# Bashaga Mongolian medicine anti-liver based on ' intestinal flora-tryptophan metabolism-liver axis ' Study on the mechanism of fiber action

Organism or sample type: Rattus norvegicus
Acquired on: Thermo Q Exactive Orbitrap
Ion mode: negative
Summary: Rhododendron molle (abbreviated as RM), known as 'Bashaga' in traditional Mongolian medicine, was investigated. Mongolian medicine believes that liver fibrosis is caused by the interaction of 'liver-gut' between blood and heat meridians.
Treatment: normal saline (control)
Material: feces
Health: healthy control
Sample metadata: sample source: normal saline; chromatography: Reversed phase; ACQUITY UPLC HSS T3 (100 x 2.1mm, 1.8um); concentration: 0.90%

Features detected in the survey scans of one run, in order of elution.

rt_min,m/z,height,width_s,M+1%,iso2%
9.29,138.889,5.1e4,17,-,-
9.29,643.421,4.6e4,11,-,-
9.29,606.446,4.4e4,22,-,-
9.29,277.145,1.4e4,15,-,-
9.33,531.377,3.3e5,7,-,-
9.33,567.333,2.9e5,7,-,-
9.33,150.889,2.4e5,11,-,-
9.33,118.926,2.2e5,17,-,-
9.33,466.331,1.9e5,9,-,-
9.33,134.896,1.4e5,32,-,-
9.33,463.344,8.6e4,9,-,-
9.33,497.315,7.4e4,30,-,-
9.33,152.886,6.8e4,9,-,-
9.33,637.468,5.3e4,73,-,-
9.33,429.301,4.8e4,9,-,-
9.33,474.834,4.6e4,37,-,-
9.33,527.304,4.4e4,13,-,-
9.33,391.226,1.6e4,9,-,-
9.36,511.307,6.1e4,13,-,-
9.36,294.831,3.5e4,45,-,-
9.36,163.003,3.2e4,52,-,-
9.36,122.024,2.2e4,17,-,-
9.36,310.864,1.4e4,24,-,-
9.40,547.349,4.6e5,9,32,-
9.40,442.116,3.2e5,6,-,-
9.40,476.096,2.2e5,6,-,-
9.40,621.401,1.9e5,6,-,-
9.40,594.378,1.9e5,11,-,-
9.40,459.312,1.9e5,9,-,-
9.40,283.228,9.1e4,9,-,-
9.40,467.138,8.3e4,9,-,-
9.40,406.847,2.9e4,32,-,-
9.40,557.812,2.4e4,11,-,-
9.44,427.285,2.4e5,6,-,-
9.44,163.896,1.8e5,19,-,-
9.44,781.562,1.7e5,15,55,-
9.44,358.841,7.3e4,58,33,-
9.44,174.926,4.9e4,22,-,-
9.44,206.824,4.2e4,19,-,-
9.44,130.935,3.6e4,11,-,-
